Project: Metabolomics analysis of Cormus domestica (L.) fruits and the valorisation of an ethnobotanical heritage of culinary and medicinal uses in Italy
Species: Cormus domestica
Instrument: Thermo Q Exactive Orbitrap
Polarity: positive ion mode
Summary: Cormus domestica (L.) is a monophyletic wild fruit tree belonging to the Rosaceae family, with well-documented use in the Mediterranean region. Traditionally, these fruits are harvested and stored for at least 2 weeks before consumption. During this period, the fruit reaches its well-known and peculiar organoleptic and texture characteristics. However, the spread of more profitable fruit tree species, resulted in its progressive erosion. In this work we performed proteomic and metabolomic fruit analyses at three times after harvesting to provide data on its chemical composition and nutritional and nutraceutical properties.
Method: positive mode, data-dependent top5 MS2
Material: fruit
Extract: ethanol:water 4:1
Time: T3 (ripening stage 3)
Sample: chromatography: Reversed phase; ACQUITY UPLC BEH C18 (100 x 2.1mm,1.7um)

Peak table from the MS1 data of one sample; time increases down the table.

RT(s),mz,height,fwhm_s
56,166.0709,2.1e6,14
56,317.0841,1.9e6,18
56,248.9691,8.4e5,17
56,184.0309,7.9e5,6
56,193.0082,6.2e5,12
56,257.0133,5.7e5,20
56,261.9770,5.7e5,91
56,221.0420,5.1e5,7
57,247.9612,8.5e5,11
58,301.0893,2.0e6,18
60,190.9999,1.5e6,8
60,130.9650,7.0e5,14
60,168.9986,6.7e5,10
61,73.0647,2.4e6,27
61,168.0879,8.4e5,6
61,198.9942,8.3e5,8
61,284.1339,7.3e5,21
61,200.9910,4.9e5,6
61,229.0680,9.5e5,12
61,284.0988,8.3e5,7
62,175.0278,2.0e6,8
62,132.0969,5.9e5,10
62,127.0751,4.7e5,5
65,201.1093,6.4e5,18
65,157.0495,6.2e5,26
65,169.0499,4.9e5,8
67,113.0596,4.5e6,17
67,338.1807,4.0e6,10
67,293.1230,2.6e6,7
67,607.2206,2.2e6,7
68,124.0756,1.2e6,11
68,294.1546,7.6e5,11
69,280.9954,2.1e6,13
69,265.0230,1.8e6,80
69,288.9894,1.0e6,13
69,279.9875,1.0e6,73
69,113.1072,7.9e5,9
69,282.9957,7.0e5,53
69,104.1068,4.1e6,3
69,152.0705,3.8e6,8
69,383.1155,3.0e6,3
69,325.1126,2.6e6,4
69,291.0837,2.5e6,3
69,290.0756,2.3e6,5
69,200.0439,2.2e6,4
69,121.9661,1.9e6,93
69,298.0617,1.6e6,5
69,287.9898,1.3e6,4
69,144.9821,1.3e6,11
69,249.0453,1.2e6,7
69,201.0517,1.2e6,5
69,156.0419,9.3e5,3
69,365.1051,8.6e5,5
69,123.9643,8.5e5,20
69,385.0915,7.1e5,5
69,414.0451,6.8e5,7
69,203.0624,6.3e5,6
69,290.9863,6.2e5,13
69,203.0429,5.9e5,7
69,317.0630,5.9e5,4
69,146.9802,5.8e5,28
69,333.0778,5.7e5,9
69,103.9554,5.6e5,19
69,289.9875,5.5e5,7
69,148.9531,5.3e5,96
71,153.0520,1.2e6,14
72,120.9807,1.5e6,7
72,399.1259,6.8e5,6
72,130.0577,5.2e5,3
73,289.0319,1.2e6,15
73,168.0625,7.9e5,8
74,206.0446,2.0e6,143
74,203.1389,1.0e6,15
75,153.0545,6.0e5,46
76,148.9757,8.1e5,40
76,313.0892,6.9e5,10
77,169.0468,4.0e6,11
77,202.1072,1.9e6,17
77,120.9807,1.7e6,8
77,325.0892,1.5e6,13
77,270.1546,5.5e5,11
77,261.1443,5.4e5,16
77,320.1339,5.2e5,11
78,253.1280,6.7e5,11
78,298.1860,6.0e5,11
79,189.1232,9.7e5,7
80,287.1100,5.9e5,19
80,245.1358,5.4e5,14
82,196.1542,6.7e5,17
82,173.0781,1.7e6,17
82,221.0420,1.2e6,5
82,104.1069,9.4e5,5
82,169.0496,5.7e5,8
83,263.0761,7.0e5,18
83,303.0686,6.1e5,8
84,215.0548,5.9e6,15
84,268.1026,4.5e6,15
84,233.0655,4.5e6,15
84,251.0760,1.2e6,15
84,399.1260,7.2e5,9
